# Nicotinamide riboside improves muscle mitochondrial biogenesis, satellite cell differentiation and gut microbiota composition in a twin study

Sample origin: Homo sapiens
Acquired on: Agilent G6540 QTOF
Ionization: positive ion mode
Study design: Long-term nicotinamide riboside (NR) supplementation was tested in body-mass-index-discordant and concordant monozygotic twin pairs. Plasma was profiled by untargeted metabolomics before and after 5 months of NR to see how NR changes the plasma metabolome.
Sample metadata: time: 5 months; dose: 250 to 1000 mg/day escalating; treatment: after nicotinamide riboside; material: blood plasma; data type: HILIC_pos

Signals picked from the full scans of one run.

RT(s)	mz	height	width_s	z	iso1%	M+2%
439	600.467	5.1e2	10	-	-	-
439	123.055	4.5e2	8	-	-	-
439	182.137	3.8e2	10	-	-	-
439	336.321	7.2e2	24	-	-	-
439	395.168	4.0e2	6	-	-	-
439	226.184	3.8e2	4	-	-	-
440	708.501	5.1e2	7	-	-	-
440	644.493	4.1e2	12	-	-	-
441	584.468	7.1e2	12	-	-	-
441	165.113	5.2e2	7	-	-	-
441	272.234	4.9e2	30	-	-	-
441	227.154	4.3e2	3	-	-	-
441	285.297	4.0e2	10	-	-	-
441	115.086	1.2e3	4	-	-	-
441	483.408	5.6e2	27	-	-	-
442	322.289	5.6e2	10	-	-	-
442	384.404	4.4e2	18	-	-	-
442	679.511	4.3e2	6	-	-	-
442	162.124	4.3e2	9	-	-	-
442	347.018	4.0e2	16	-	-	-
442	369.383	3.9e2	13	-	-	-
442	198.159	3.9e2	5	-	-	-
443	384.347	9.4e2	13	-	-	-
443	287.889	7.4e2	13	-	-	-
443	226.159	7.4e2	16	-	-	-
443	439.384	4.6e2	15	-	-	-
443	279.159	4.3e2	15	-	-	-
444	193.142	8.0e2	12	-	-	-
444	97.968	4.2e2	20	-	-	-
445	174.954	4.8e2	12	-	-	-
445	131.929	4.7e2	14	-	-	-
445	229.199	4.3e2	5	-	-	-
446	358.367	5.8e2	15	-	-	-
446	658.509	5.2e2	13	-	-	-
447	133.076	5.2e2	9	-	-	-
447	112.039	4.6e2	14	-	-	-
447	340.350	4.4e2	12	-	-	-
447	180.990	4.6e2	10	-	-	-
448	209.946	5.9e2	10	-	-	-
448	325.201	4.2e2	26	-	-	-
448	312.324	4.0e2	10	-	-	-
449	600.468	5.8e2	13	-	-	-
449	226.179	4.4e2	10	-	-	-
449	409.367	3.8e2	7	-	-	-
449	439.380	7.3e2	16	-	-	-
449	237.233	5.4e2	9	-	-	-
450	226.156	5.2e2	7	-	-	-
450	183.989	4.4e2	4	-	-	-
451	172.956	1.0e3	9	-	-	-
451	103.050	5.4e2	7	-	-	-
451	584.471	4.8e2	22	-	-	-
451	90.935	4.3e2	8	-	-	-
452	227.154	3.7e2	5	-	-	-
453	614.482	8.6e2	6	-	-	-
453	227.172	5.9e2	16	-	-	-
453	235.001	3.7e2	4	-	-	-
453	226.161	7.5e2	7	-	-	-
453	355.012	5.3e2	3	-	-	-
454	316.322	5.6e2	23	-	-	-
454	513.420	4.3e2	4	-	-	-
455	380.341	5.1e2	5	-	-	-
455	229.939	4.6e2	7	-	-	-
455	239.016	1.0e3	4	-	-	-
455	243.287	7.1e2	21	-	-	-
455	212.140	4.5e2	5	-	-	-
456	110.008	1.9e3	6	-	-	-
456	425.366	5.2e2	21	-	-	-
456	628.499	5.0e2	20	-	-	-
456	265.015	4.9e2	3	-	-	-
456	255.941	4.3e2	11	-	-	-
456	350.016	1.5e3	4	-	-	-
456	223.991	6.3e2	5	-	-	-
456	658.508	5.0e2	31	-	-	-
457	223.989	3.9e2	6	-	-	-
457	111.010	3.8e2	4	-	-	-
458	570.457	1.1e3	45	-	-	-
458	237.233	6.3e2	8	-	-	-
458	226.158	5.3e2	15	-	-	-
458	395.359	4.2e2	9	-	-	-
459	64.016	1.5e3	22	-	-	-
459	384.402	6.7e2	5	-	-	-
459	364.340	5.7e2	18	-	-	-
459	137.071	5.2e2	5	-	-	-
459	340.351	3.9e2	16	-	-	-
460	165.113	4.6e2	7	-	-	-
460	145.076	5.5e2	6	-	-	-
460	354.336	4.6e2	6	-	-	-
461	312.325	4.0e2	16	-	-	-
461	214.253	4.0e2	4	-	-	-
461	351.012	1.1e3	3	-	-	-
461	152.118	1.0e3	3	-	-	-
461	556.443	8.0e2	12	-	-	-
461	103.050	5.0e2	10	-	-	-
461	237.231	3.9e2	10	-	-	-
462	222.113	1.1e3	3	-	-	-
462	244.192	5.9e2	5	-	-	-
462	287.888	3.8e2	6	-	-	-
462	541.450	3.8e2	10	-	-	-
463	168.123	8.1e2	7	-	-	-
463	565.567	5.3e2	20	1	58	-
463	333.298	3.9e2	4	-	-	-
464	226.182	5.1e2	7	-	-	-
464	347.017	4.4e2	4	-	-	-
464	453.396	4.1e2	6	-	-	-
464	114.055	5.4e2	10	-	-	-
465	279.160	5.6e2	13	-	-	-
465	174.954	4.8e2	15	-	-	-
465	239.150	4.5e2	8	-	-	-
466	111.056	3.9e2	14	-	-	-
466	350.325	9.1e2	18	-	-	-
466	584.475	7.1e2	10	-	-	-
467	203.064	5.8e2	17	-	-	-
467	229.199	4.6e2	30	-	-	-
467	377.329	4.0e2	6	-	-	-
467	394.167	8.0e2	10	-	-	-
469	336.323	5.0e2	3	-	-	-
469	145.076	4.7e2	12	-	-	-
469	243.287	5.8e2	15	-	-	-
469	565.563	5.4e2	8	-	-	-
469	142.098	4.8e2	7	-	-	-
469	137.071	4.4e2	5	-	-	-
469	181.134	3.8e2	6	-	-	-
470	453.396	4.0e2	5	-	-	-
471	395.356	5.0e2	21	-	-	-
471	127.086	3.9e2	4	-	-	-
471	211.087	3.8e2	5	-	-	-
471	143.118	6.9e2	18	-	-	-
471	413.267	4.6e2	13	-	-	-
471	128.081	3.8e2	10	-	-	-
472	316.321	6.1e2	6	-	-	-
472	171.149	5.6e2	10	-	-	-
472	160.180	3.9e2	4	-	-	-
473	226.160	8.7e2	12	-	-	-
473	546.488	3.7e2	8	-	-	-
474	308.297	5.8e2	7	-	-	-
474	225.129	4.8e2	8	-	-	-
474	364.337	4.7e2	5	-	-	-
474	251.182	4.0e2	4	-	-	-
474	241.031	1.5e3	4	-	-	-
474	384.347	9.9e2	27	-	-	-
474	308.294	5.7e2	25	-	-	-
475	213.197	5.5e2	5	-	-	-
475	924.015	4.6e2	40	-	-	-
475	272.232	5.1e2	8	-	-	-
476	266.222	5.2e2	4	-	-	-
477	387.839	9.4e2	2	-	-	-
477	276.196	9.2e2	23	-	-	-
477	428.336	5.3e2	15	-	-	-
477	325.201	4.8e2	11	-	-	-
477	123.055	4.7e2	15	-	-	-
477	239.082	4.4e2	6	-	-	-
477	112.039	4.1e2	8	-	-	-
477	382.882	1.5e3	3	-	-	-
477	366.908	9.5e2	3	-	-	-
477	292.943	8.4e2	3	-	-	-
477	364.342	6.1e2	14	-	-	-
477	336.325	5.9e2	4	-	-	-
477	437.345	5.0e2	44	-	-	-
477	153.138	4.4e2	8	-	-	-
477	371.866	3.8e2	4	-	-	-
478	780.634	6.7e2	15	1	62	-
478	675.675	5.4e2	13	-	-	-
478	484.799	5.3e2	3	-	-	-
478	679.510	4.0e2	12	-	-	-
478	234.948	1.3e3	7	-	-	-
478	218.974	8.4e2	7	-	-	-
478	394.165	7.2e2	9	-	-	-
478	195.186	5.7e2	11	-	-	-
478	584.470	4.5e2	20	-	-	-
478	142.939	4.4e2	9	-	-	-
478	279.158	4.1e2	4	-	-	-
478	497.429	3.8e2	4	-	-	-
479	177.948	5.5e2	8	-	-	-
480	199.131	6.4e2	26	-	-	-
480	145.985	6.1e2	5	-	-	-
480	239.149	5.8e2	11	-	-	-
480	202.997	4.3e2	8	-	-	-
480	709.509	4.2e2	23	-	-	-
480	708.515	4.4e2	6	-	-	-
480	600.465	4.2e2	7	-	-	-
480	114.055	4.2e2	5	-	-	-
482	393.291	7.3e2	4	-	-	-
482	308.293	4.6e2	7	-	-	-
482	336.327	6.2e2	7	-	-	-
482	483.409	6.2e2	7	-	-	-
482	251.186	3.9e2	12	-	-	-
483	90.935	4.6e2	49	-	-	-
483	165.111	4.1e2	5	-	-	-
483	157.171	7.0e2	13	-	-	-
483	139.049	4.8e2	8	-	-	-
483	600.471	3.8e2	6	-	-	-
484	322.287	6.1e2	7	-	-	-
484	225.133	6.0e2	13	-	-	-
485	244.191	8.5e2	28	-	-	-
485	181.169	4.7e2	12	-	-	-
485	708.506	4.5e2	7	-	-	-
485	377.325	4.1e2	16	-	-	-
486	272.234	7.0e2	7	-	-	-
486	311.314	5.3e2	12	-	-	-
486	218.976	6.3e2	4	-	-	-
